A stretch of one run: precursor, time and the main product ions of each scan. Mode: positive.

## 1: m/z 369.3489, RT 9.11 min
207.9501	13
270.9704	13
282.2793	66
283.2850	11
284.8539	13
311.9405	14
313.9402	12
333.2735	18
334.2813	14
338.0103	21
349.0018	15
350.3202	12
351.2952	26
351.9675	12
358.0082	26
367.1027	14
367.1446	14
369.3461	100

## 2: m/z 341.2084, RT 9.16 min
112.9190	9
125.9822	7
130.8853	9
137.1376	10
163.0789	10
184.9364	8
232.9713	8
251.8631	7
252.8875	8
258.9460	9
268.8580	9
284.1454	8
299.1953	8
320.1589	10
323.2001	7
339.1945	16
339.3432	7
341.2070	100

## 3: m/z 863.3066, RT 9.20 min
135.0087	3
219.9892	3
240.0935	2
242.2850	48
243.2899	12
245.9478	2
312.9921	3
329.2207	2
477.9881	3
487.3007	3
526.0248	3
540.0029	3
558.0131	3
621.4980	3
622.0283	100
623.0289	13
624.0224	3
803.7302	3

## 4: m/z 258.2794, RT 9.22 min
111.0803	7
117.0978	14
130.9354	7
147.9806	7
158.0656	11
165.9839	10
166.9416	9
171.0135	8
184.9743	9
202.0687	9
203.1395	7
207.0927	11
217.9337	10
235.0080	7
235.9669	7
236.9401	10
243.1189	10
258.2774	100

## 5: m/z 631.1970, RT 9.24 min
288.9325	36
309.1766	32
325.2140	30
343.2257	35
362.8631	30
484.1385	31
499.1458	32
506.8989	33
556.1545	31
556.7695	33
557.1566	60
558.3221	32
558.9600	31
559.1529	32
571.1775	100
572.1718	76
629.2969	33
631.1966	92

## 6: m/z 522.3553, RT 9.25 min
98.9842	8
112.0852	9
124.9968	17
165.0902	10
184.0733	100
185.0743	9
304.9324	10
310.9005	9
387.9778	12
392.1402	8
424.8802	10
431.5270	9
440.1564	9
460.1741	9
475.2897	8
503.3091	8
519.4678	9
522.3497	52

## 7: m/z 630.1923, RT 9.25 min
146.9751	12
293.1730	16
389.7399	14
390.0542	19
390.8959	15
423.8880	13
473.9023	13
539.1461	12
555.1713	12
557.1611	28
558.1750	13
559.1855	13
560.1790	14
566.9776	13
571.1724	44
572.1919	13
628.2064	20
630.1896	100

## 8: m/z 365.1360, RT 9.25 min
175.0396	7
176.9723	10
202.9550	7
212.9211	7
282.2698	7
297.9802	7
304.3419	12
307.8970	7
309.0085	8
309.9748	8
312.9990	8
317.1320	10
321.2030	7
324.2061	8
344.0335	10
349.2838	7
360.1914	7
365.1345	100

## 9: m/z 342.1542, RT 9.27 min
105.0333	39
107.0834	11
137.1375	10
163.0750	100
164.0798	17
171.0057	11
238.1885	11
260.9417	11
284.1045	15
295.1973	10
295.3477	11
301.2736	12
310.9181	11
321.1353	10
322.2633	11
326.3144	10
333.1648	13
342.1515	82

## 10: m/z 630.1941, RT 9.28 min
255.9411	12
325.0416	12
343.2182	10
345.1825	11
349.2655	10
366.0240	11
371.1591	11
464.9124	14
498.1458	11
517.9178	13
557.1573	39
558.1669	20
560.8529	14
571.1713	31
572.1713	14
572.2072	10
573.1931	12
630.1889	100

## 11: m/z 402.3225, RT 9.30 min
310.2658	10
311.2833	8
313.2731	100
314.2767	33
315.2919	9
328.3979	9
341.2082	9
347.9947	9
349.9951	9
354.8818	9
359.1272	9
361.0041	8
367.9851	14
370.9522	9
377.9957	8
387.0143	8
388.0133	9
402.3210	12

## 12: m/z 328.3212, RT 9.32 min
118.0883	9
132.0993	10
168.9171	7
183.9013	10
247.9025	9
256.9642	8
267.1782	9
271.2322	8
282.2799	9
284.2796	10
285.2751	22
286.1349	8
299.1598	8
310.3102	100
311.3126	21
319.0864	9
325.2139	8
328.3230	52

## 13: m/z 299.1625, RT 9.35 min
158.9324	10
160.9838	13
197.1314	10
204.9132	10
209.9608	12
216.9270	12
231.9729	10
233.0259	10
234.9530	14
241.1524	10
257.2472	16
258.2784	31
266.0232	13
275.0146	12
275.2538	10
279.1090	11
283.9207	10
299.1613	100

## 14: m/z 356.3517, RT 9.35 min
102.0912	7
106.0848	10
193.9616	8
219.9390	8
224.9104	9
241.2018	9
242.9358	9
243.9325	8
271.9604	8
299.1609	18
304.9370	7
313.2914	8
314.2855	9
318.9422	8
333.1394	9
338.3405	8
339.3447	13
356.3489	100

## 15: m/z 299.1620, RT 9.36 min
103.0749	9
147.9613	11
182.8745	9
183.9526	9
211.1541	11
215.1807	9
219.9951	9
232.9197	11
236.0923	9
258.2758	43
259.2856	9
261.1283	14
266.7118	9
276.9918	10
278.6939	9
285.0083	11
297.2401	10
299.1624	100

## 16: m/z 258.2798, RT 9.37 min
101.9485	8
108.0846	8
119.0875	8
130.9331	6
140.9155	7
145.1209	10
152.9508	6
184.9689	6
188.0974	7
191.0210	6
214.9122	7
217.1470	7
220.2077	6
236.9431	7
241.2854	7
247.0789	7
248.9532	9
258.2781	100

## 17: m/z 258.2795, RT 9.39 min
124.0308	8
136.9349	7
159.1182	6
160.9485	6
165.0110	6
197.0057	8
197.9734	8
200.1129	8
218.0160	6
220.2136	7
224.0875	6
229.0994	8
235.8630	7
236.9506	7
237.0504	8
238.1333	9
256.2661	15
258.2793	100

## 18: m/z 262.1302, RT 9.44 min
101.9485	3
116.0521	20
132.9769	3
152.9532	4
161.1278	3
170.8418	3
172.1152	100
173.1190	9
174.1140	3
176.9009	3
200.9274	3
202.9551	3
203.1792	3
221.1212	3
222.1805	3
229.0873	3
260.1644	3
262.1292	56

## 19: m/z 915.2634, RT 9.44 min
275.1137	3
294.1998	3
294.2399	100
295.2428	30
296.2427	3
297.0398	3
297.2464	3
306.9585	3
312.2602	2
335.2642	2
480.9384	2
644.0111	25
644.2241	3
645.0139	7
658.7906	2
711.7960	2
728.0610	2
758.2296	2

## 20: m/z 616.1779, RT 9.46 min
188.1055	16
294.2406	23
300.9248	13
310.1887	12
341.2104	16
343.2296	67
345.2398	20
400.0739	16
484.1777	14
498.1768	16
555.1505	15
555.1844	13
557.1627	60
558.1652	44
560.4665	14
614.1653	15
614.1983	15
616.1756	100

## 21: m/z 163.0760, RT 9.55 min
101.9465	14
105.0330	100
115.9644	18
119.0745	27
120.0821	18
134.0954	33
135.1027	39
136.1071	17
143.9915	13
146.0839	17
148.1042	14
149.1183	19
153.0788	17
160.9864	18
161.1136	23
163.0729	58

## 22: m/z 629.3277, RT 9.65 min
146.0984	43
177.1102	46
205.1072	43
245.1870	40
254.1329	52
310.8763	47
311.8631	50
365.1349	50
498.1417	45
531.7646	43
557.1617	68
571.1600	70
581.0343	39
595.6801	64
597.2160	39
625.5784	42
627.3218	47
629.3353	100

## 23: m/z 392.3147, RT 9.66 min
165.9840	14
232.1156	16
248.9753	16
259.0615	14
290.0874	20
305.1100	15
328.1782	16
330.1858	17
330.9906	15
340.9474	17
341.0944	17
347.9170	15
349.0047	15
350.0138	22
351.2324	15
352.6586	15
360.0143	15
392.3111	100

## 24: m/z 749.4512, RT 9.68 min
135.0039	9
177.1104	8
199.1288	9
281.9625	8
365.1349	11
373.1288	11
386.2435	8
404.2767	10
408.2640	8
504.9473	8
529.3257	8
587.9047	9
670.3907	10
705.8990	18
705.9567	8
713.3527	8
725.2929	8
749.4475	100

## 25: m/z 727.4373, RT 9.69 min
164.0027	10
165.0937	9
192.1008	9
245.1900	11
365.1336	26
369.1567	9
383.1169	10
388.2755	16
513.2816	9
617.0062	9
635.5731	10
683.4132	15
683.9146	9
689.6703	9
691.3385	9
696.8439	10
725.4424	18
727.4307	100

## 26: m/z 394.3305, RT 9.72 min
99.9847	11
120.0864	14
125.9889	11
140.9225	13
140.9627	13
149.0258	13
189.9497	12
258.0532	11
270.0110	11
276.9586	11
303.1072	14
331.9562	11
333.7608	13
372.2220	13
375.2344	14
382.0695	14
392.3126	28
394.3306	100

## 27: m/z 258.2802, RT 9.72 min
114.9562	8
142.0209	9
146.9510	7
149.1303	9
165.0033	9
167.1371	8
184.0605	14
197.0140	8
202.9494	11
215.8906	6
217.0824	8
219.1163	8
220.9111	7
237.9766	6
239.1754	9
253.0045	6
256.3002	62
258.2781	100

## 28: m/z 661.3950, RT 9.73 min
133.0870	16
165.0902	9
221.1300	9
232.1215	10
238.9723	9
331.0721	13
341.2130	20
344.3326	9
362.9106	23
363.0981	9
365.1353	100
380.9258	15
397.2367	10
399.8391	11
497.1912	9
558.9127	9
658.6601	12
661.3907	74

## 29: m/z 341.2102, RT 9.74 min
105.0344	10
139.0505	3
163.0743	12
163.1118	3
164.0777	3
200.2057	2
204.8961	2
222.9418	2
230.9525	3
232.9924	2
234.9224	3
304.8976	2
325.3322	3
328.0480	2
331.2132	2
339.2074	2
339.3430	2
341.2071	100

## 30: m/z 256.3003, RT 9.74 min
97.0964	7
128.9842	4
136.9185	7
141.0612	11
153.1230	6
165.0109	7
169.0567	5
169.9844	10
192.9097	8
193.9393	6
201.1840	6
217.0853	8
217.1557	5
222.9329	8
224.1172	11
240.2723	6
254.0946	4
256.2979	100

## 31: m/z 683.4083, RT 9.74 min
116.0534	7
133.0847	6
341.2071	54
342.2151	10
343.2111	10
345.9889	7
365.1354	28
366.1346	8
371.1705	7
504.4864	7
516.8403	9
547.0677	6
591.2095	7
623.2572	7
639.3934	10
646.8206	7
680.4084	7
683.4071	100

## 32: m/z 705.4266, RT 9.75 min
184.0695	23
265.1377	13
308.1764	12
326.2841	13
352.3181	12
365.1327	100
366.1429	33
389.2894	16
406.8923	30
509.2268	13
644.0017	32
650.7288	12
658.6931	14
661.3947	16
668.3379	12
703.4575	13
703.5405	14
705.4205	70

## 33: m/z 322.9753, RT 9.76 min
135.0457	12
153.1280	13
157.1386	12
160.1214	13
199.1512	11
205.9058	14
217.9189	10
235.1574	13
258.9492	13
265.1442	14
271.0880	10
285.2939	10
295.1768	14
301.9822	11
303.2320	12
321.2033	10
321.2471	19
322.9767	100

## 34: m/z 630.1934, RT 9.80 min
135.0041	9
281.9222	9
298.1658	9
308.1835	9
325.2126	14
326.2146	13
327.2292	100
328.2290	33
329.2365	10
341.2118	10
343.2330	9
520.3892	9
557.1763	16
571.1655	9
583.4108	8
595.3548	9
595.8654	17
630.1901	21

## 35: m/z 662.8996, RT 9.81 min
249.9148	6
283.1732	7
327.2250	8
339.1158	8
362.9137	100
363.9128	13
364.2669	9
364.9106	29
365.1371	14
380.9196	18
382.9204	20
390.9194	10
415.9316	7
599.1818	7
618.2116	8
660.9819	7
661.3931	10
662.8941	15

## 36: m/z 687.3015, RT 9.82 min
220.0599	9
328.1634	8
344.1719	13
370.1513	13
386.1865	25
388.1581	15
400.1992	12
401.2010	11
402.1834	17
444.1811	10
581.2399	10
593.2028	9
623.2454	11
624.2537	8
654.0125	8
655.2813	100
656.2808	29
657.2727	15

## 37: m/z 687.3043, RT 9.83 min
341.2080	11
344.1724	27
384.1777	10
384.2471	11
386.1830	29
400.1989	18
402.2222	14
412.1604	12
521.2156	13
561.8712	13
579.2408	12
593.2098	12
623.2422	15
643.9962	14
655.2730	100
656.2814	39
657.2833	22
684.4145	29

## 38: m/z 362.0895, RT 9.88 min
116.0511	23
126.0283	16
156.9926	35
158.9876	8
171.8630	8
172.1160	36
174.1145	8
215.0668	9
228.0810	12
247.9149	11
259.0503	9
275.2299	21
280.0740	8
294.0905	9
302.1506	8
330.0156	9
360.0027	9
362.0888	100

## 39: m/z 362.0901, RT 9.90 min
111.0040	4
116.0525	12
118.0473	2
126.0284	6
135.1197	2
156.9928	17
158.9901	2
172.1141	24
173.1171	5
174.1170	3
183.1167	2
228.0826	7
229.0855	3
259.0481	2
259.2086	2
275.2362	5
355.9736	2
362.0877	100

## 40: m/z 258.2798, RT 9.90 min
127.1397	11
128.9865	9
132.9952	9
142.9807	11
167.1422	10
185.0149	14
195.9373	9
195.9568	10
200.1495	11
223.1589	12
226.1209	13
230.9284	11
240.2446	9
241.2668	9
251.1561	12
254.9583	10
256.3003	25
258.2791	100

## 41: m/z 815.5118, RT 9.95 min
135.0018	16
172.1162	13
184.0721	34
220.9851	12
362.9313	17
398.1179	15
415.1530	11
463.3304	11
472.8331	12
480.3319	14
537.9180	13
575.2487	13
616.3983	16
768.3133	14
778.4526	16
778.9691	11
813.6661	20
815.5112	100

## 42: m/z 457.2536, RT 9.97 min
108.0391	21
164.1016	12
172.1162	12
180.1263	13
182.1270	12
192.1366	14
202.9523	14
221.1774	31
260.0745	13
264.2636	14
285.1338	34
286.1401	13
388.9626	12
396.1904	13
399.3339	12
409.8941	18
439.7433	14
457.2522	100

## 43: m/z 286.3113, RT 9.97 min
95.0813	11
119.0788	15
132.0422	11
145.1017	15
153.0739	10
158.9851	10
171.1020	14
186.9119	11
189.9169	11
205.9116	11
212.9764	15
224.2067	11
224.9374	12
245.0747	10
246.0789	11
256.9228	11
271.0422	11
286.3082	100

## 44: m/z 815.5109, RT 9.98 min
135.0018	15
184.0750	48
260.9257	12
270.9787	12
325.9681	14
425.7710	16
463.2533	15
529.2936	16
536.7922	17
602.8218	15
624.8913	14
644.0172	12
688.5522	13
753.7534	15
772.2293	14
778.4414	12
807.4811	12
815.5039	100

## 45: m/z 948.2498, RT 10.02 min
191.0815	2
236.0555	2
325.2131	13
326.2210	6
327.1513	3
327.2280	100
328.2329	28
328.6973	3
329.2353	11
330.0410	2
330.2438	3
346.2365	3
644.0070	7
645.0193	3
794.7170	3
853.3045	3
884.1398	3
889.8239	3

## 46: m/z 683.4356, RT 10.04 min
288.1501	2
327.2312	13
376.2491	3
380.3479	4
381.2221	2
419.2137	2
433.2736	2
464.2562	2
483.0881	2
597.3342	3
600.4739	2
616.9271	2
623.8570	2
643.4544	2
644.0066	3
656.1562	2
681.1722	3
683.4338	100

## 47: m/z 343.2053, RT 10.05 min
105.0339	81
174.1850	56
175.1846	52
187.1134	41
204.1050	51
207.0927	46
212.2336	41
213.9418	42
230.2515	70
249.8961	46
255.9571	58
271.1471	39
275.9230	50
299.9590	52
304.0574	55
313.2140	55
341.2078	100
341.2619	48

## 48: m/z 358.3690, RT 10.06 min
106.0828	5
185.1530	3
188.9226	5
220.9289	4
239.9517	4
265.1411	4
266.1661	4
288.9122	5
289.9042	5
309.2641	4
311.8559	5
334.3138	4
340.1723	6
340.3522	13
341.3535	5
356.3493	5
356.7589	4
358.3652	100

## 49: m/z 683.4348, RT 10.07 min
155.0699	3
199.1035	5
327.2288	16
345.2197	4
373.7942	3
380.3488	6
381.3582	4
395.2404	3
418.1266	4
456.4635	3
554.0728	4
569.8772	4
593.8405	4
622.0391	4
645.0356	3
656.1627	5
657.1929	4
683.4333	100

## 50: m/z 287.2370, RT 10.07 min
101.9485	48
139.9862	49
147.0742	57
148.0848	58
165.9839	46
175.1530	70
187.1433	57
190.9358	54
195.1192	55
214.0525	61
233.0990	49
243.1717	58
244.9128	88
268.2985	62
269.2426	100
269.2682	73
270.2477	79
285.2133	47

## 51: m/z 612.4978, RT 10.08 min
272.1542	7
283.2070	6
308.2572	13
309.2596	7
325.2130	18
326.2162	6
327.2271	100
328.2339	34
329.2382	18
351.0160	7
420.5107	7
461.2595	7
487.2790	8
491.4746	7
498.1594	6
500.9127	8
557.1620	10
589.9767	10

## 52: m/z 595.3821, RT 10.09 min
111.0384	2
112.0494	3
125.0547	2
169.0827	2
232.1034	2
243.1179	4
266.9069	2
306.9411	2
308.2542	3
319.1698	2
347.1621	2
357.1650	2
487.0021	2
509.2687	4
511.2816	2
575.6592	3
593.2343	2
595.3797	100

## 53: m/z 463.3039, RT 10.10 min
125.0035	13
155.0674	9
186.0871	11
215.0844	9
331.2098	9
340.1466	9
342.1511	9
344.1544	11
356.1352	12
372.8713	9
376.1334	10
378.2786	9
386.1862	12
391.2070	12
442.0626	9
442.2049	9
444.1824	10
463.3018	100

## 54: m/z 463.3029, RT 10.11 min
112.0515	6
141.0526	5
171.0682	5
188.0592	6
191.9050	8
229.0813	7
229.8410	5
243.1252	7
261.3246	5
283.8772	6
300.1521	6
337.1747	6
366.8546	7
377.1906	14
421.2332	8
430.1847	7
447.4686	5
463.3011	100

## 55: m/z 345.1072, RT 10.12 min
147.9807	7
151.0125	10
156.1391	16
157.1411	13
158.1156	10
162.1374	8
163.0750	8
219.0722	6
241.0443	6
242.0991	8
283.1299	6
286.3077	6
299.1703	9
302.8510	6
307.1608	6
324.9521	6
343.2224	24
345.1058	100

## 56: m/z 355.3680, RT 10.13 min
123.1193	18
136.9232	12
162.8579	14
179.0009	12
227.1216	13
250.0409	12
254.9425	17
307.1224	14
310.1818	14
310.3127	100
311.3116	39
311.9508	12
312.2075	13
313.2140	12
319.9434	12
324.3163	15
353.3485	18
355.3676	81

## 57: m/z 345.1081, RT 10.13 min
99.9888	2
101.9505	2
129.0679	2
156.1383	16
174.1877	2
181.9123	2
225.1285	1
225.9325	1
229.9226	2
270.3155	2
291.1459	1
302.9723	1
325.7240	2
327.2343	1
342.2164	1
343.2186	2
343.3739	2
345.1055	100

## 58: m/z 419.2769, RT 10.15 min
127.0344	9
150.0237	7
156.9043	6
179.9875	6
184.1012	7
214.9240	8
224.9972	6
228.0794	6
269.2335	6
270.9539	7
293.1447	8
342.1391	8
351.0384	7
371.9612	7
400.2414	6
408.0993	8
417.3498	7
419.2769	100

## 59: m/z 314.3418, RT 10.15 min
105.0706	12
114.9542	7
177.1711	14
178.0437	14
185.0881	13
230.8983	12
231.9053	10
248.9784	10
249.9220	9
257.1048	12
259.8950	10
266.2896	9
268.3004	12
271.3145	9
275.1105	11
291.1527	9
297.3316	9
314.3405	100

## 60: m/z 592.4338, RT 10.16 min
100.0783	2
156.1386	31
157.1395	6
243.1210	2
270.3151	100
271.3185	23
272.3232	4
273.0578	2
323.1221	6
325.1210	2
401.9193	2
503.6646	2
530.4114	2
556.1265	2
576.0796	2

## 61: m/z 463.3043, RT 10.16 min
117.0203	3
156.0743	3
156.1498	3
185.0962	3
186.0799	3
215.0815	3
244.9626	3
270.3141	5
271.3143	3
301.1736	3
336.8951	3
337.1662	4
377.1881	4
377.2209	5
420.5024	3
426.9217	3
430.4696	3
463.3025	100

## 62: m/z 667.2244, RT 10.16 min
156.1376	18
246.0321	4
270.3109	15
341.2042	4
343.2272	9
345.1069	100
345.2432	7
346.1100	23
346.2780	4
347.1043	14
348.1018	4
352.8864	4
387.2610	4
397.2924	5
495.2895	4
554.0587	5
613.4916	5
633.4376	5

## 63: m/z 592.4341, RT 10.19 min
156.1375	26
270.3133	100
271.3175	26
304.2325	6
312.0105	8
327.2233	8
336.2597	6
345.1086	6
357.2372	8
414.0345	7
424.2693	8
434.7910	6
520.5118	11
534.5858	8
540.2930	10
546.4025	8
548.1065	7
551.8683	6

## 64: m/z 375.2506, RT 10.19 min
196.9722	7
197.1482	6
206.0772	6
208.1308	7
219.9538	6
225.1613	5
258.8819	5
294.9272	6
305.9133	5
307.1119	5
309.2081	6
313.1963	6
323.1965	7
333.0051	7
349.1763	6
355.1931	7
372.3641	6
375.2495	100

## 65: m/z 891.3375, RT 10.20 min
270.3152	59
271.3170	12
344.2404	2
520.0488	2
540.0066	4
597.7751	2
613.1513	2
622.0280	100
622.9625	3
623.0331	23
623.0966	2
624.0229	5
793.1917	2
820.7686	2

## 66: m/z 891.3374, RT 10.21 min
270.3150	59
271.3183	22
395.9645	3
417.9636	2
464.1875	2
539.9998	3
555.2349	2
582.3298	2
621.7444	2
622.0278	100
622.1388	2
623.0286	18
624.0334	5
783.9481	3
824.7816	2

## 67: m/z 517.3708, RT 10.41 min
174.1168	8
180.0997	9
199.8850	9
316.8489	8
320.8467	8
342.6620	9
348.8196	10
399.0399	10
415.2383	11
430.2013	9
431.8706	11
437.4346	15
458.2767	11
473.2618	9
476.7187	8
479.3076	8
485.0499	13
517.3710	100

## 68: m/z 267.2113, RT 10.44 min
143.0931	40
149.1305	40
155.0851	71
156.0899	43
167.0858	52
168.0983	32
169.0984	100
182.1084	63
197.1335	80
199.1092	40
202.1621	39
205.0901	37
209.9552	41
211.1507	37
225.1623	34
261.9427	37
265.1444	40
267.2121	91

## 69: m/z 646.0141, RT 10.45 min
294.8659	5
297.2149	5
325.2093	5
327.2289	20
328.2251	7
330.2328	5
338.9989	5
339.1822	5
341.2131	6
377.3194	5
427.9670	6
462.8981	6
472.0244	6
529.2115	7
560.2408	6
589.1553	5
643.7169	6
644.0073	100

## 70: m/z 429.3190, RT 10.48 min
226.9566	12
276.8560	9
300.0659	7
301.8578	7
311.2928	10
325.3899	7
343.1888	9
372.0685	7
372.2720	7
384.3800	8
387.2414	7
388.2172	8
389.1998	10
399.8352	7
400.6753	11
407.2094	10
426.8188	9
429.3169	100

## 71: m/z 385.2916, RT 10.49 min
172.1208	15
249.9811	14
253.1946	12
321.2103	13
325.2137	22
327.2324	37
328.2269	19
329.2352	13
343.2221	13
351.0294	17
352.0196	14
358.4148	13
361.0268	19
361.2196	13
362.0220	15
383.1753	13
383.2766	15
385.2927	100

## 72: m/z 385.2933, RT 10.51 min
107.9688	7
139.0905	8
144.0440	7
146.9656	7
197.8950	9
236.0556	8
298.9637	8
310.0100	9
319.8813	8
320.0272	8
324.1633	9
327.2266	28
329.2425	13
332.0071	10
333.9391	8
335.2897	9
364.7497	10
385.2895	100

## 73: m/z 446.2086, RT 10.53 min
209.8917	12
235.1392	12
238.9171	13
254.0916	12
261.1541	12
312.1442	12
323.9734	12
327.2126	12
344.1366	18
344.1727	12
358.1513	26
373.1888	12
403.1816	19
407.0826	14
414.1770	39
426.2188	13
444.2874	13
446.2068	100

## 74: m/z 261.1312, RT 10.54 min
107.0834	10
145.1017	8
155.1145	7
163.9569	7
167.9770	9
168.9896	11
173.0130	9
175.0608	8
203.1423	11
207.9442	10
220.9052	8
221.1538	11
223.1917	8
225.0897	7
233.9597	9
239.9424	9
259.2743	10
261.1280	100

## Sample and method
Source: Actinomyces naeslundii
Instrument: maXis
Preparation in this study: Biofilm cultures extracted with ethyl acetate, then acetonitrile/methanol; UHPLC Kinetex C18 column, Bruker maXis qTOF, ESI positive mode, m/z 100-2000, data-dependent MS/MS.
Medium: SHI medium
Time: 72 h
Material: bacterial culture extract
Data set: Actinomyces naeslundi oral isolate
MassIVE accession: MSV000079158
